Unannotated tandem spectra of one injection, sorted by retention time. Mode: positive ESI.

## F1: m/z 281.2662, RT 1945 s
265.2201 100
247.2851 62
223.2139 5
209.2205 5
198.2196 4
191.2245 2
184.2127 3
181.0847 3
177.2034 12
168.1362 2
167.0686 3
156.1830 3
153.1424 2
151.1231 7
134.9896 4

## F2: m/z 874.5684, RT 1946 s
857.7632 10
856.5712 85
844.2236 12
842.5370 18
838.5853 9
831.5692 26
824.5433 21
821.3669 6
820.6757 5
817.1113 9
816.4938 9
815.5372 28
814.6522 5
797.7502 5
792.3562 5
789.5095 11
787.5475 55
776.5786 7
756.5309 5
741.6184 8
733.6388 13
718.5344 7
702.6324 8
689.6250 100
668.4158 5
592.3498 5
568.2849 18
184.0456 10

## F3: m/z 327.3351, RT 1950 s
257.2669 23
256.2613 27
174.9914 35
164.9200 38
98.9840 100

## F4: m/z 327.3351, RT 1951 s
310.1454 5
309.1947 19
285.1581 2
283.1754 3
281.2511 15
268.2816 7
267.1200 11
255.2245 4
251.0728 100
250.3122 3
245.1920 4
225.2402 4
215.2136 4
177.1381 3
175.0580 11
171.2096 2
143.0377 4
137.1116 2
133.1099 3

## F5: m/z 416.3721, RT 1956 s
416.3677 80
399.3719 13
371.3113 100
370.2729 5
356.0669 3
344.1216 3
328.2126 4
327.2172 5
324.1769 5
297.2042 3
284.1654 2
268.2393 7
262.1897 3
186.1733 2
177.1912 2

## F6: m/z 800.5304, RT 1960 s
757.3419 4
709.9514 4
660.8785 4
615.6956 4
605.2003 4
511.8734 5
433.4157 5
420.3999 4
386.3607 3
370.9198 4
341.3027 5
201.8326 4
185.0755 9
184.0729 100
164.8372 4
160.8175 3
153.9709 3
147.1008 3
139.1819 4
136.8981 3
125.0638 4
124.9992 3
106.8656 4
98.9677 4

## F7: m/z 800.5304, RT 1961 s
783.6646 17
782.5569 100
779.6125 5
768.5742 17
764.6554 12
757.6038 10
756.4388 4
742.5344 11
700.5070 4
692.6288 5
659.5426 23
615.6720 4
606.4920 4
604.2856 6
592.3262 3
580.5825 3
544.2445 3
534.2848 12
533.3063 5
522.4521 4
494.0137 4
493.3000 4
415.1523 4
409.3817 15
364.1029 4
337.3925 4
236.2674 3
184.0708 9

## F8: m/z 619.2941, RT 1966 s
619.2941 76
589.2831 10
563.2312 5
533.2206 5
507.1681 6
451.1058 5
417.2182 11
361.1558 27
305.0931 8
165.0308 3
147.0203 9
117.0098 100

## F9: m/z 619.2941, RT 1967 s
619.2975 100
589.2769 46
563.8513 1
563.2242 33
533.2444 2
507.2598 7
473.3219 3
417.2070 6
361.1375 4

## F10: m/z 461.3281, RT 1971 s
444.2972 100
443.3260 71
408.3544 2
378.2308 26
360.2252 9
322.2896 38
266.2364 2
208.0339 8
206.0422 5
170.0297 3

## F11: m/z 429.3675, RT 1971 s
412.2754 13
359.0276 12
346.2286 9
341.0165 7
318.9212 9
208.9526 50
206.0726 9
170.0960 2
149.0444 4
98.9841 100

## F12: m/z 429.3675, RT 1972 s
412.3115 10
411.2878 2
346.2276 5
341.0023 11
319.9174 5
318.9081 100
208.8905 7

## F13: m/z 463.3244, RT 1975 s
446.2876 84
445.3233 100
444.3944 24
380.2811 21
379.2664 6
362.2310 7
361.3320 3
324.2653 3
323.2813 10
322.3127 30
266.2232 2
210.0362 7
208.0322 5

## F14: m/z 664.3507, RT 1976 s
647.4817 11
646.6325 18
620.2595 17
619.3994 24
617.3594 5
608.4047 100
607.4404 6
606.2239 8
592.6315 6
579.1049 17
574.7653 13
560.3120 6
552.4551 19
551.5272 5
526.4633 4
500.5441 7
491.2691 5
445.0813 6
435.2219 9
399.3921 5
398.3146 9
396.1172 45
364.4422 5
280.1779 6
264.1154 4
260.2676 4
195.1689 4
184.0630 12

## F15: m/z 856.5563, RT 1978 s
850.5690 3
769.4725 55
767.7752 2
733.5979 4
715.5154 5
676.3203 2
572.1713 4
485.1969 5
470.8712 3
465.2331 6
463.2248 5
460.9005 3
450.6630 2
341.3040 10
327.7765 3
295.1929 3
255.1748 3
218.9847 2
216.7837 3
207.9966 4
185.0665 2
184.0728 100

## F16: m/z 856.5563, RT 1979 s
839.4248 7
838.5432 49
824.4419 4
822.4067 2
820.6571 11
813.5425 12
811.9858 3
806.5155 7
798.4637 3
797.5651 5
795.4573 3
770.4823 12
769.4678 100
751.6577 5
717.4193 3
715.5140 10
697.5502 3
679.6755 4
673.7161 2
671.6473 10
572.1412 8
519.8351 3
482.4144 6
479.5017 3
465.2249 3
356.1794 3
341.2047 4
184.0064 4

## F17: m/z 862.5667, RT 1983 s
862.5613 50
844.5547 33
826.5380 5
819.4899 91
804.4128 5
803.5454 12
801.5022 8
775.5980 77
764.6023 9
739.5155 16
721.4980 39
705.3141 5
677.5999 13
655.6687 5
649.3207 12
648.1304 10
644.2933 4
640.4136 7
593.2369 100
592.2953 50
555.1809 4
499.2697 13
498.3045 7
487.2420 3
486.2201 4
219.0839 5
212.9942 3
207.9013 3

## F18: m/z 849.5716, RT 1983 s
830.0681 3
814.6741 3
812.6650 3
762.4670 5
697.5542 3
694.4004 4
614.5204 3
612.4798 3
578.1364 3
415.5064 3
383.0443 3
380.6580 3
350.1704 44
325.3380 3
266.1141 4
219.1738 100
184.0729 21
163.1119 4
132.8213 3

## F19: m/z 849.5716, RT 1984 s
831.7061 14
806.6370 5
805.2853 4
791.3413 4
790.4772 9
788.0636 2
787.3608 2
786.4661 100
764.1271 5
762.4838 12
751.7316 6
748.5890 2
708.6678 8
664.5034 9
654.5767 2
568.2451 93
566.9609 6
512.1473 3
483.3015 3
350.2464 47
219.2221 9

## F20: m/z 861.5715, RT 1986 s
818.4717 3
811.1302 2
774.5239 3
720.4907 5
678.4731 4
592.2656 22
546.2607 2
498.2238 18
486.2226 22
440.2093 2
427.2274 2
380.1806 9
344.1674 3
284.2645 3
283.2635 6
256.2326 2
255.2320 6
227.1998 5
219.1737 100
213.0903 13
207.9977 10
185.0764 5
184.0727 18
172.0398 2
163.1113 97
157.9411 2
133.0856 4
107.0490 45

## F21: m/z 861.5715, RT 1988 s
843.6637 9
818.6519 3
817.8411 3
802.5532 4
774.4004 3
720.7314 3
676.6594 3
648.2282 22
643.4208 2
592.2069 100
554.3616 4
498.2174 8
486.3449 6
219.1328 4
213.0476 3

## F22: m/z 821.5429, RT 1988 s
697.5001 3
680.4902 4
603.3203 4
385.1553 4
384.1523 6
185.0769 11
184.0729 100
124.9988 2

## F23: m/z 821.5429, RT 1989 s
812.4143 9
804.5383 27
803.5931 100
789.7548 12
785.7010 20
778.5697 41
777.4825 10
762.5239 10
761.5236 10
747.6133 9
744.9329 8
734.6667 10
723.7384 23
708.6276 9
700.7253 12
699.5891 12
698.5530 19
697.5657 16
692.6974 9
680.5222 47
636.5289 9
603.4422 88
602.4506 41
584.2565 11
528.3682 17
385.2355 24
384.1879 31
184.0259 53

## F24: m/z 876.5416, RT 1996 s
876.5405 100
859.4788 9
858.4753 63
853.6844 11
844.6715 9
840.5496 12
833.5684 47
818.3514 8
817.5114 32
816.1964 12
791.6697 34
789.6249 37
788.8621 35
776.5688 10
756.5214 15
753.8453 21
735.3219 23
691.5690 31
690.5682 14
681.5143 8
650.4891 9
612.5599 9
573.0681 7
545.3984 10
526.3943 27
511.0862 7
507.4441 8
465.4598 9

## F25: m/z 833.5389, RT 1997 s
746.4785 13
684.0224 4
629.3235 3
622.3422 4
592.2651 19
549.6370 3
546.2540 6
505.1572 5
498.2206 21
486.2224 27
380.1825 6
341.2904 4
219.1735 77
213.0905 19
184.0730 35
171.0510 4
163.1113 100
143.0035 3
111.9826 3
107.0490 66

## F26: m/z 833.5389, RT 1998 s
818.5553 4
816.7981 4
815.5656 20
813.4764 5
801.5243 6
790.4698 8
789.6758 9
775.6675 4
771.4515 3
770.6239 7
748.5416 9
747.6085 5
746.5884 15
745.4559 4
735.5320 5
704.3260 45
703.6057 21
692.5164 8
675.6090 5
648.2473 88
592.3068 100
591.6804 7
549.2107 10
463.5102 4
411.2603 4
394.4434 3
354.9969 5
219.1339 4

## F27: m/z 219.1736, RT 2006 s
203.1254 12
201.0176 21
192.0803 15
163.0599 100
145.0997 26
137.0352 7

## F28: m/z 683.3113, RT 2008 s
667.1442 2
666.1871 100
647.5784 2
640.1962 4
639.3766 2
637.5809 2
625.1836 3
623.1780 3
618.4863 4
609.2817 2
601.9540 4
598.6035 5
591.7856 3
585.7954 5
584.2313 3
563.5025 6
562.7722 2
521.2803 2
469.2836 2
417.2471 2
349.2192 3
343.2245 2
341.1733 2
311.2825 3
309.1418 3
304.0319 2
227.2588 3

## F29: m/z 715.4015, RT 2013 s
715.4027 100
659.3403 23
603.2774 80
547.2151 15

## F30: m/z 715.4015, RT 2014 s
715.3965 100
660.3333 1
659.3568 57
603.2576 6

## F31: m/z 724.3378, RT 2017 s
706.5392 53
705.5405 12
681.4724 5
679.3948 11
665.7760 10
639.1402 15
626.5935 56
625.5709 100
604.5909 9
603.6564 11
600.5341 6
583.4457 24
582.4836 11
580.8787 8
579.3345 5
571.2899 7
545.2888 5
458.0468 10
456.2334 5
450.4334 5
417.3745 6
404.1091 5
364.2942 7
343.1061 5
335.2054 6
311.1437 7
310.2554 5
309.1910 6

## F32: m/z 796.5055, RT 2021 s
796.5021 3
655.4966 5
613.4791 18
389.2335 2
364.2600 37
341.3056 2
315.1951 5
284.2957 2
266.2837 24
217.1224 2
184.0729 100
129.0543 3

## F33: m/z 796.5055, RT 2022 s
779.4591 5
778.5465 100
760.6522 13
753.4695 18
737.5543 68
736.5160 6
735.7910 5
722.6134 5
712.2986 6
698.5150 6
673.6327 9
655.4412 41
637.8295 4
613.5358 17
611.5753 8
598.5261 10
574.5588 5
562.4211 6
438.3398 9
433.3600 14
420.3219 6
415.2409 7
392.4589 7
364.2590 50
341.2368 5
306.0710 5
266.2797 6
184.0586 22

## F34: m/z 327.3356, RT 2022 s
322.8265 5
266.9846 10
251.0469 8
233.0359 14
215.0708 6
174.9917 27
164.9202 16
153.0695 11
128.9526 7
112.0757 5
110.8647 4
98.9841 100
97.1002 4

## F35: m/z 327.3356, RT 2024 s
310.2057 2
309.2851 22
285.1936 9
283.2542 3
281.2764 21
271.1888 2
269.0493 3
267.1205 19
265.0664 2
257.0063 2
250.9651 100
239.1581 3
203.1665 2
197.1282 3
175.0516 12
165.1555 2
133.0438 2
123.1088 2

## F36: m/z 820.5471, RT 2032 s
820.5397 18
802.5156 19
784.6313 3
777.5243 13
761.4948 14
697.6440 2
679.5447 14
637.5941 4
635.5878 3
564.4470 4
183.9675 100

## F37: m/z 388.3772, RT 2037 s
371.2902 83
370.2822 29
358.3255 25
346.1958 15
343.1922 100
338.3563 4
332.1078 10
330.1376 29
328.1968 16
325.2420 33
317.1230 10
305.0750 6
303.0809 25
302.2375 13
284.8680 3
281.2024 7
274.2281 12
262.1912 7
220.2577 12
196.1137 11
191.2084 13
167.1070 3
163.0040 9
130.9677 7
125.0850 11

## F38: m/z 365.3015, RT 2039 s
348.3146 13
347.2253 100
333.2390 2
330.2727 2
329.3561 9
323.3428 4
321.0659 10
320.2373 5
319.3574 11
309.1844 6
307.2628 7
306.3687 2
305.1694 14
302.2303 6
283.1560 5
281.2109 5
280.0178 3
267.2636 5
253.2838 2
241.1852 3
217.1924 3
197.1932 4
193.1955 3
177.1342 3
170.0746 3
165.0484 4
158.1830 2
155.0820 3

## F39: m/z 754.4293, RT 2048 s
737.4351 14
736.4520 9
711.4205 100
695.5764 2
655.7795 4
631.4585 68
613.4852 15
612.3995 5
532.3986 17
473.3794 6
466.3161 7
461.1129 10
448.4156 8
443.0861 8
363.1064 14
264.0395 5
223.0345 19
206.0515 7

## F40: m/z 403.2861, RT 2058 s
386.2679 100
385.3537 5
384.3492 8
320.2089 48
264.3047 4
206.0172 27
198.2307 3
170.0799 9

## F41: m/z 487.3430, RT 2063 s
487.3432 40
471.2917 10
470.3130 100
469.3411 73
404.2737 27
386.3026 8
348.3090 33
292.2027 3
208.0176 7
205.9659 4

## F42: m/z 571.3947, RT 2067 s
563.1226 4
555.0511 5
554.1317 100
552.8375 8
527.4241 3
526.4938 10
524.7886 5
515.2714 3
513.2841 9
511.3282 5
508.4733 20
507.6643 10
484.3038 3
469.3898 4
371.3700 3
340.0756 7
251.1157 3
203.0993 3
197.0605 4

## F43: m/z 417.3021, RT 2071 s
401.3005 3
400.2730 100
399.3633 3
334.2103 57
278.2466 3
214.2246 3
212.2486 3
206.0107 26
170.0367 10

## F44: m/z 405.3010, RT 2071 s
388.2574 94
387.2636 14
351.2909 3
322.2102 100
321.2163 16
320.2152 3
264.2681 16
209.0770 3
208.0696 53
207.0761 7
206.0730 5
198.2215 6
170.0961 18
149.0231 4

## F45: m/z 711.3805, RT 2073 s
702.4625 14
693.1898 81
680.4412 19
678.6024 10
667.1951 18
665.5033 15
656.4222 14
653.2148 76
651.4138 30
639.3193 9
628.0338 9
626.2384 31
625.5896 27
624.5271 9
619.5928 8
613.4945 100
603.1929 11
602.3263 10
590.7200 10
586.6028 21
583.4590 17
556.4673 10
492.4812 19
489.1642 8
469.3693 14
440.3625 23
348.0981 9
335.1118 8

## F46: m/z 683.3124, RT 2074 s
666.3421 100
665.6414 41
664.5654 50
647.8047 14
639.1478 13
638.4648 52
637.5128 42
624.6860 16
623.5718 14
622.5009 16
598.2720 13
571.4537 10
569.6166 8
549.3043 8
511.4643 11
481.2473 15
475.4668 18
415.2367 14
400.4539 11
399.3852 12
397.4371 21
343.3188 81
314.2137 21
313.2689 14
283.1399 11
278.2593 15
227.1787 8
177.0519 25

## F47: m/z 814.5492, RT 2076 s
814.5386 26
797.7001 5
796.5778 100
782.7391 2
778.5398 13
771.5236 7
755.6040 10
728.8840 4
727.4856 28
716.5874 16
673.5581 40
650.4315 3
647.3790 3
634.3890 5
629.6166 8
620.5756 3
607.6651 2
606.4009 2
604.4927 3
594.4904 5
591.5363 3
548.2998 5
530.4214 4
496.3604 3
478.3866 2
465.2932 2
358.3367 3
183.9897 17

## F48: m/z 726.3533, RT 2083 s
717.0638 3
708.6129 5
707.6313 5
698.5641 3
682.6263 15
667.2319 3
641.1012 3
628.5980 23
627.5961 100
605.5374 12
602.4218 3
585.5077 4
584.6296 6
582.1476 3
553.5842 4
471.2892 2
459.3061 3
441.1732 7
423.3124 3
422.2423 2
329.3997 3
288.2626 3
287.0566 2
286.2024 2
184.0983 3

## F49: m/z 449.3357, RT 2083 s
431.2996 100
371.1923 9
350.2412 9
339.1960 4
332.6916 4
286.7310 4
235.0803 38
206.0549 12
180.0387 12
144.8348 5
109.0240 5
101.1006 4

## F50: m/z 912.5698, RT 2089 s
584.2438 8
583.2388 6
528.2165 51
527.2129 50
510.2059 97
509.2030 100
385.2726 7
374.2135 8
373.2108 10
198.9736 18
176.9919 19
145.1005 2
142.9477 17
131.0850 3
124.9372 43
119.0852 3
117.0692 2
105.0694 3
95.0854 2
93.0697 3
91.0542 3

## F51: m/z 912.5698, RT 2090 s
894.5505 4
867.4753 3
825.5195 3
527.2578 3
511.2184 6
510.2187 49
509.2186 100
385.2562 43

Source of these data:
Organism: Mus musculus
MS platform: LTQ Orbitrap Velos
Preparation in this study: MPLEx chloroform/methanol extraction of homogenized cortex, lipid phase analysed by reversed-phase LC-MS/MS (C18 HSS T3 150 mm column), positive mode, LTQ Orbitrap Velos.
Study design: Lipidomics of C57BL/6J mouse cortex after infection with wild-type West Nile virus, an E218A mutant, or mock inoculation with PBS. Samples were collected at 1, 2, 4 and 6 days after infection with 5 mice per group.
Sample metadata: strain: C57BL/6J; method: LC-MS/MS lipidomics, positive mode, C18 150 mm; treatment: mock (PBS); extract: MPLEx chloroform/methanol, lipid phase; time: 1 days; material: brain cortex
Study: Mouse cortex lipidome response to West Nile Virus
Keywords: omics, lipidomics, WNV
